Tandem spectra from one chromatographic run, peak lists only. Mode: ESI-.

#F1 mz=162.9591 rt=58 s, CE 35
'56.9946' '1.000', '122.9665' '0.398', '140.9772' '0.286', '121.0509' '0.127', '162.9595' '0.093'

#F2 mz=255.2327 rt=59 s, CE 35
'255.2329' '1.000'

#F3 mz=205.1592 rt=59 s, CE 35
'205.1593' '1.000', '56.9946' '0.130', '166.0536' '0.041', '59.9841' '0.026', '72.9685' '0.009', '125.8986' '0.007', '189.1280' '0.007', '123.9011' '0.006'

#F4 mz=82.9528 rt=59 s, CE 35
'82.9529' '1.000', '66.9580' '0.047'

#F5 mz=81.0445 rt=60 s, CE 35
'81.0446' '1.000', '65.0133' '0.181', '64.0181' '0.063'

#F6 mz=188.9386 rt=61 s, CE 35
'188.9388' '1.000', '56.9946' '0.999', '59.9841' '0.162', '162.9591' '0.052'

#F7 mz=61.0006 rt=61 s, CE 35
'60.9919' '1.000'

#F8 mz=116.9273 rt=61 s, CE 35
'116.9274' '1.000', '99.9246' '0.209', '90.0085' '0.023', '73.0283' '0.015', '60.9920' '0.009'

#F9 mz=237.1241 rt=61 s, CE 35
'237.1244' '1.000', '193.1341' '0.065', '219.1133' '0.020', '150.1281' '0.011', '179.1073' '0.006', '206.8146' '0.006', '72.9705' '0.006', '204.8566' '0.006', '163.0257' '0.005', '53.0081' '0.005', '180.1286' '0.005'

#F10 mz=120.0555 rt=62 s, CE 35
'120.0556' '1.000', '79.0289' '0.041', '65.0134' '0.034', '104.9028' '0.022', '66.9584' '0.021', '61.9871' '0.020', '79.9561' '0.020', '103.0775' '0.019', '101.8826' '0.016'

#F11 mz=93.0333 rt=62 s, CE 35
'93.0333' '1.000', '73.0102' '0.030', '65.0133' '0.020', '65.0384' '0.017', '65.9973' '0.016', '74.9895' '0.013', '66.0167' '0.008'

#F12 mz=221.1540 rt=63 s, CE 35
'221.1544' '1.000', '56.9946' '0.028', '207.1388' '0.014', '59.9841' '0.011', '72.9685' '0.010', '164.0837' '0.010', '123.9011' '0.008', '134.0364' '0.008', '121.0281' '0.008', '71.0490' '0.008', '186.0961' '0.006', '129.0455' '0.005'

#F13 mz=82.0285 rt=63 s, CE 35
'82.0286' '1.000', '65.9973' '0.093', '66.0086' '0.081', '64.0181' '0.064', '66.9581' '0.035', '66.0166' '0.025'

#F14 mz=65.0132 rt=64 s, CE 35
'65.0133' '1.000', '60.9915' '0.006'

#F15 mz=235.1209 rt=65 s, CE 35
'235.1212' '1.000', '177.0913' '0.329', '218.0944' '0.144', '220.0975' '0.049', '217.0869' '0.045', '217.1105' '0.043', '207.1387' '0.035', '220.1464' '0.024', '190.0996' '0.024', '203.0710' '0.015', '216.1023' '0.014'

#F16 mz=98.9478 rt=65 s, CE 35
'98.9479' '1.000', '82.9529' '0.019', '90.0537' '0.005'

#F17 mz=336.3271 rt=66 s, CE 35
'336.3275' '1.000', '58.0286' '0.036', '189.9426' '0.019', '214.2391' '0.018', '66.9044' '0.018', '164.1573' '0.018', '105.8811' '0.017', '225.9729' '0.017'

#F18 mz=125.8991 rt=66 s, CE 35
'125.8987' '1.000', '73.0279' '0.017', '76.8262' '0.016', '96.9622' '0.015', '99.3110' '0.015', '94.2926' '0.014'

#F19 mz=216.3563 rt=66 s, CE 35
'144.0083' '1.000', '66.9648' '0.225', '148.1123' '0.177', '68.9639' '0.134', '116.9335' '0.122', '65.9567' '0.111', '145.0116' '0.109', '66.9497' '0.091'

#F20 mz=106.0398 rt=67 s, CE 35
'106.0399' '1.000', '65.0133' '0.129', '64.0181' '0.112', '79.0290' '0.007'

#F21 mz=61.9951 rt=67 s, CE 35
'61.9872' '1.000', '61.9953' '0.638', '60.9919' '0.010'

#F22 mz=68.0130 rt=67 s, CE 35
'68.0130' '1.000', '50.0025' '0.353', '65.9973' '0.041', '64.2153' '0.014', '51.3089' '0.014', '56.1376' '0.014', '62.1055' '0.013', '61.2715' '0.013'

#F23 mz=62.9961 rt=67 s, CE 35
'62.9962' '1.000'

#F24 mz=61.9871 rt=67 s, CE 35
'61.9872' '1.000', '61.9952' '0.604', '60.9919' '0.010'

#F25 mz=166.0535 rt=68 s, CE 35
'166.0535' '1.000', '79.9561' '0.449', '80.9640' '0.039'

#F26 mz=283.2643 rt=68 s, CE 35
'283.2643' '1.000'

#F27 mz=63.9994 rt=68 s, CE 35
'63.9995' '1.000', '57.4280' '0.027', '55.1802' '0.025', '61.2789' '0.023'

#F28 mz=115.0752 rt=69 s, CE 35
'115.0753' '1.000', '73.0396' '0.122', '71.0127' '0.086', '71.0490' '0.079', '100.0247' '0.044', '54.0545' '0.044'

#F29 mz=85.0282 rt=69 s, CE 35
'85.0283' '1.000', '68.9551' '0.320', '66.8807' '0.060'

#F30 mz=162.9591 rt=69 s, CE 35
'56.9946' '1.000', '122.9665' '0.370', '140.9772' '0.302', '121.0509' '0.107', '162.9593' '0.089'

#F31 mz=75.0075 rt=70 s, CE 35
'75.0075' '1.000', '59.9661' '0.228', '72.8722' '0.047', '72.9921' '0.047', '69.8659' '0.046', '64.2232' '0.040', '58.7347' '0.035', '51.1492' '0.035', '70.4049' '0.034', '73.0282' '0.031', '63.2371' '0.031', '72.8937' '0.030'

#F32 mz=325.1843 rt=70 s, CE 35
'325.1845' '1.000', '183.0115' '0.179', '184.0195' '0.017', '78.9618' '0.014', '72.9667' '0.013', '234.0462' '0.013', '223.7837' '0.012', '67.9552' '0.012', '72.9516' '0.011', '165.8317' '0.011'

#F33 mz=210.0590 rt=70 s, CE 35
'210.0590' '1.000', '141.0006' '0.743', '156.0116' '0.559', '63.9612' '0.135', '64.9690' '0.131', '92.0493' '0.091', '183.0667' '0.041', '146.0965' '0.035', '144.0807' '0.028'

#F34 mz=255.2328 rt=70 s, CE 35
'255.2328' '1.000'

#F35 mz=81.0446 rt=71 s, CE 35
'81.0446' '1.000', '65.0133' '0.177', '64.0181' '0.060'

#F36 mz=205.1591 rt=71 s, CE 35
'205.1594' '1.000', '56.9946' '0.117', '166.0536' '0.038', '59.9841' '0.026', '72.9685' '0.011', '125.8987' '0.009', '189.1278' '0.007', '123.9011' '0.006'

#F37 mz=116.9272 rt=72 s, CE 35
'116.9274' '1.000', '99.9246' '0.182', '90.0085' '0.031', '73.0283' '0.019', '60.9919' '0.011', '72.8748' '0.010', '57.0334' '0.006', '54.9918' '0.006', '72.8770' '0.006'

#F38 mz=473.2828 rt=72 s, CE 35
'473.2831' '1.000', '205.1596' '0.068', '457.2509' '0.040', '416.8428' '0.018', '188.9388' '0.008', '375.9852' '0.007', '310.8776' '0.006', '434.7307' '0.006', '96.8677' '0.006', '186.8003' '0.006', '94.9874' '0.006', '72.9332' '0.006', '103.9855' '0.006', '190.1344' '0.006'

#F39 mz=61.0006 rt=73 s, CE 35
'60.9919' '1.000'

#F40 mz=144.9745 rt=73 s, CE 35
'118.0399' '1.000', '56.9945' '0.121', '100.9246' '0.083', '137.8338' '0.071', '134.1604' '0.071', '64.9054' '0.071', '126.9950' '0.066', '77.0134' '0.065'

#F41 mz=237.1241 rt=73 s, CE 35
'237.1244' '1.000', '193.1341' '0.070', '150.1276' '0.012', '76.1046' '0.006', '165.1252' '0.006', '61.0429' '0.006', '54.0431' '0.006', '219.0920' '0.005'

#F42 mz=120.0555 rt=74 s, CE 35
'120.0557' '1.000', '65.0133' '0.033', '79.0291' '0.027', '67.9161' '0.027', '65.9973' '0.026', '74.8856' '0.024', '68.0965' '0.024'

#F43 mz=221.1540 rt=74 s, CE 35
'221.1543' '1.000', '219.1761' '0.023', '56.9946' '0.023', '164.0835' '0.013', '72.9686' '0.011', '207.1384' '0.011', '123.9009' '0.007', '95.0108' '0.005', '151.0762' '0.005', '52.9949' '0.005'

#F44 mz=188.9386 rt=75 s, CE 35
'188.9388' '1.000', '56.9946' '0.975', '59.9841' '0.160', '162.9593' '0.051', '147.0667' '0.032'

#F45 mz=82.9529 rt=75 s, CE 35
'82.9529' '1.000', '66.9580' '0.046'

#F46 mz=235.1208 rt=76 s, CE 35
'235.1212' '1.000', '177.0914' '0.340', '218.0945' '0.131', '220.0976' '0.053', '217.0867' '0.050', '217.1101' '0.046', '207.1386' '0.029', '220.1464' '0.023', '190.0995' '0.021', '216.1027' '0.017', '203.0706' '0.014'

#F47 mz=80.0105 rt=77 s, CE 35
'61.9696' '1.000', '67.0106' '0.747', '74.0705' '0.717'

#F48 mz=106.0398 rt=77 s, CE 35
'106.0399' '1.000', '65.0133' '0.146', '64.0181' '0.097', '73.8862' '0.007'

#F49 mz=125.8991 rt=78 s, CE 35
'125.8988' '1.000', '70.0215' '0.014', '51.0556' '0.012', '70.0939' '0.012'

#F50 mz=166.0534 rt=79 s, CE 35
'166.0535' '1.000', '79.9561' '0.475', '80.9640' '0.041'

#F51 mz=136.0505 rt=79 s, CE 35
'136.0506' '1.000', '63.9613' '0.610', '67.0290' '0.485', '65.0133' '0.436', '118.0400' '0.414', '72.9708' '0.356', '65.9973' '0.334', '109.0397' '0.334', '120.0066' '0.325', '131.9055' '0.310', '69.8801' '0.307', '66.9610' '0.300'

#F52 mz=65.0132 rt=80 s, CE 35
'65.0133' '1.000', '64.0055' '0.019', '64.9691' '0.016'

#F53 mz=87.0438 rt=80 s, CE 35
'87.0439' '1.000', '63.9279' '0.036', '74.9774' '0.033'

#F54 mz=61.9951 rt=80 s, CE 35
'61.9872' '1.000', '61.9953' '0.667', '60.9920' '0.009'

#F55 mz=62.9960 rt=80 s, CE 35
'62.9961' '1.000', '60.9919' '0.006'

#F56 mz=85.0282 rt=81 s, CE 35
'85.0283' '1.000', '68.9551' '0.437'

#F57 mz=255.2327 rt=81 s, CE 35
'255.2329' '1.000', '215.3819' '0.013'

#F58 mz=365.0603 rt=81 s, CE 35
'365.0605' '1.000', '201.0327' '0.240', '181.0263' '0.189', '325.0489' '0.182', '265.0292' '0.177', '345.0538' '0.150', '221.0395' '0.148', '241.0458' '0.143', '347.2594' '0.129', '245.0231' '0.121', '205.0101' '0.089', '285.0354' '0.088', '225.0166' '0.086', '161.0202' '0.085'

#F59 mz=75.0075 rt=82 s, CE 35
'75.0076' '1.000', '59.9661' '0.202', '73.0344' '0.060', '72.9946' '0.058', '51.4427' '0.054', '51.2337' '0.048', '62.7912' '0.046', '62.2909' '0.043', '63.6836' '0.041', '72.9554' '0.041', '69.9009' '0.037', '62.8496' '0.036', '59.0681' '0.035', '52.8771' '0.035'

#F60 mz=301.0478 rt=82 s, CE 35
'301.0480' '1.000', '281.0415' '0.167', '261.0356' '0.107', '157.0264' '0.095', '177.0329' '0.074', '215.7877' '0.067', '137.0201' '0.066', '215.7744' '0.061', '241.0292' '0.054', '197.0390' '0.054', '221.0224' '0.038', '181.0099' '0.036', '79.9560' '0.026', '201.0159' '0.025'

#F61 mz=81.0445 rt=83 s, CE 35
'81.0446' '1.000', '65.0133' '0.166', '64.0181' '0.044'

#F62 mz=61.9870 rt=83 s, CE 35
'61.9872' '1.000', '61.9953' '0.707', '60.9919' '0.013'

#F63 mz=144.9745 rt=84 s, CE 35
'118.0398' '1.000', '100.9247' '0.210', '77.0134' '0.196', '76.9656' '0.152', '87.9422' '0.130', '104.0920' '0.128'

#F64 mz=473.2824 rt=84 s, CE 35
'473.2830' '1.000', '205.1595' '0.072', '457.2521' '0.046', '218.2739' '0.027', '218.2612' '0.014', '78.0125' '0.008', '416.8421' '0.008', '156.8833' '0.007', '107.9712' '0.007', '73.0200' '0.007', '180.0479' '0.007', '70.0165' '0.007', '79.9557' '0.006', '73.0808' '0.006'

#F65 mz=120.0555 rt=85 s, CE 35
'120.0556' '1.000', '79.0290' '0.041', '65.0133' '0.021', '105.0318' '0.017', '61.9871' '0.017', '70.0020' '0.016', '64.0331' '0.015', '58.0894' '0.015'

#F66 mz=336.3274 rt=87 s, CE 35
'336.3275' '1.000', '215.9028' '0.164', '58.0286' '0.037', '319.2286' '0.030', '96.9587' '0.029', '215.8900' '0.029', '79.9560' '0.023', '194.8934' '0.020', '142.0876' '0.018', '165.1884' '0.018', '69.9535' '0.018'

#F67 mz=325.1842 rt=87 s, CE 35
'325.1843' '1.000', '183.0114' '0.237', '184.0193' '0.042', '293.1761' '0.041', '96.9588' '0.033', '281.1539' '0.031', '233.0214' '0.027', '281.1184' '0.025', '307.2184' '0.023', '197.0280' '0.022', '59.0126' '0.022', '253.0289' '0.019', '265.1076' '0.018', '212.1075' '0.016'

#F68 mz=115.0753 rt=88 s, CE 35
'115.0753' '1.000', '71.0491' '0.111', '73.0396' '0.104', '97.9302' '0.101', '71.0128' '0.068', '59.0127' '0.065', '65.0984' '0.046'

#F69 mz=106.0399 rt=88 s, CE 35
'106.0399' '1.000', '65.0133' '0.132', '64.0181' '0.115', '79.0290' '0.006'

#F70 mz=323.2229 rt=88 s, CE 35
'305.2122' '1.000', '323.2225' '0.279', '96.9589' '0.096', '279.1968' '0.081', '261.2228' '0.045', '219.9935' '0.037'

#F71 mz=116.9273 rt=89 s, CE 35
'116.9274' '1.000', '99.9246' '0.183', '73.0283' '0.027', '90.0085' '0.021', '72.9775' '0.007', '112.9067' '0.006', '73.0380' '0.006', '110.0919' '0.006', '70.0605' '0.006'

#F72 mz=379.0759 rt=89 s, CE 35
'379.0752' '1.000', '279.0448' '0.580', '219.0260' '0.572', '127.0754' '0.505', '259.0390' '0.485', '299.0513' '0.478', '195.0420' '0.366', '239.0324' '0.349', '319.0579' '0.349', '61.9872' '0.281', '339.0632' '0.263', '359.0706' '0.252', '215.0483' '0.246', '175.0356' '0.235'

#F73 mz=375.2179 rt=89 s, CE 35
'83.0490' '1.000', '375.2186' '0.543', '97.0648' '0.337', '69.0335' '0.256', '81.0335' '0.254', '75.0076' '0.251', '95.0491' '0.189', '107.0492' '0.183', '97.0284' '0.169', '59.0127' '0.152', '226.9920' '0.142', '343.7688' '0.115'

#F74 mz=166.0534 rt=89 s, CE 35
'166.0535' '1.000', '79.9561' '0.473', '80.9640' '0.037'

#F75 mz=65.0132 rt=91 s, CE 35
'65.0133' '1.000', '59.9197' '0.007'

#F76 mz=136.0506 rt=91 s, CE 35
'136.0508' '1.000', '65.9973' '0.631', '94.0397' '0.533', '106.0399' '0.479', '118.0401' '0.445', '96.0316' '0.382', '130.9109' '0.377', '132.0175' '0.364', '94.0286' '0.342', '74.0647' '0.334', '73.0251' '0.333', '73.0801' '0.327'

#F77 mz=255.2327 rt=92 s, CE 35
'255.2329' '1.000', '255.0687' '0.008'

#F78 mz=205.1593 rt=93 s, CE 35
'205.1593' '1.000', '56.9946' '0.074', '166.0536' '0.033', '59.9841' '0.020', '125.8988' '0.010', '79.9561' '0.007', '185.0203' '0.006', '161.0598' '0.006', '189.1280' '0.006', '96.9589' '0.005'

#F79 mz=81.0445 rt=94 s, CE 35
'81.0446' '1.000', '65.0133' '0.170', '64.0181' '0.053'

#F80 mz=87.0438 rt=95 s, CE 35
'87.0439' '1.000', '64.2336' '0.041', '50.2029' '0.037', '81.0172' '0.034'

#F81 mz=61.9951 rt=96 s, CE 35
'61.9872' '1.000', '61.9953' '0.694', '60.9920' '0.012'

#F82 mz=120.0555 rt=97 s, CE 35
'120.0557' '1.000', '65.0134' '0.033', '65.9973' '0.032', '79.0289' '0.026', '105.0326' '0.024', '60.9074' '0.021', '99.8970' '0.021', '105.8496' '0.021'

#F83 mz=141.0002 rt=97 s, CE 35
'63.9612' '1.000', '141.0005' '0.901', '74.9926' '0.487', '93.0334' '0.192', '97.9767' '0.170', '118.1029' '0.148', '72.9683' '0.131'

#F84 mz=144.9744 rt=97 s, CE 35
'118.0400' '1.000', '99.0804' '0.128', '72.9758' '0.087', '77.0133' '0.083', '53.8999' '0.082', '63.9199' '0.079', '67.0736' '0.078', '86.0475' '0.072'

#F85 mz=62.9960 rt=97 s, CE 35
'62.9962' '1.000', '60.9920' '0.006'

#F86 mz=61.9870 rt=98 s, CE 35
'61.9872' '1.000', '61.9953' '0.695', '60.9919' '0.013'

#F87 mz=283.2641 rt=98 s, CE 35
'283.2643' '1.000', '171.1020' '0.020', '265.1809' '0.019', '218.2653' '0.010', '111.0804' '0.009'

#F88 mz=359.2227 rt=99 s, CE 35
'359.2229' '1.000', '59.0127' '0.258', '315.1602' '0.255', '97.0647' '0.244', '220.7712' '0.227', '97.0283' '0.177', '109.0648' '0.175', '271.1706' '0.173', '71.0491' '0.170', '69.0333' '0.169', '83.0490' '0.167', '193.1224' '0.159', '219.1387' '0.157', '220.7829' '0.134'

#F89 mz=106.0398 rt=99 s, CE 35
'106.0399' '1.000', '65.0133' '0.142', '64.0181' '0.119', '79.0290' '0.011', '59.9287' '0.005'

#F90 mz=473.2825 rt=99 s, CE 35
'473.2829' '1.000', '205.1595' '0.067', '457.2504' '0.039', '218.9971' '0.033', '357.3427' '0.008', '416.8440' '0.008', '59.9865' '0.007', '78.9580' '0.006', '179.8925' '0.006', '303.8626' '0.006', '286.9438' '0.006', '398.9265' '0.006', '139.8167' '0.006', '100.9303' '0.006'

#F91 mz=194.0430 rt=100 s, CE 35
'96.9589' '1.000', '194.0432' '0.324', '95.9512' '0.218', '79.9562' '0.183', '136.9906' '0.083', '176.9290' '0.050', '124.9724' '0.043', '151.0390' '0.034', '80.9639' '0.034', '109.0283' '0.034', '129.8573' '0.033', '124.1365' '0.033', '114.9354' '0.032'

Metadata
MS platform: Q Exactive
Study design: Stable-isotope probing of natural marine microbial communities from Puget Sound seawater spiked with 13C7,15N-labelled homarine. Particulate samples were collected over a time course (0 to 96 hours) to track homarine degradation products, with unamended seawater as control.
Run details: material: marine particulate matter on filter; treatment: 13C7,15N-labelled homarine; setting: Puget Sound seawater, 8 m depth, summer; method: HILIC negative mode DDA; time: 12 hours; dose: 90 nM; latitude and longitude as deposited: 48.15 N, 123.01 W
Data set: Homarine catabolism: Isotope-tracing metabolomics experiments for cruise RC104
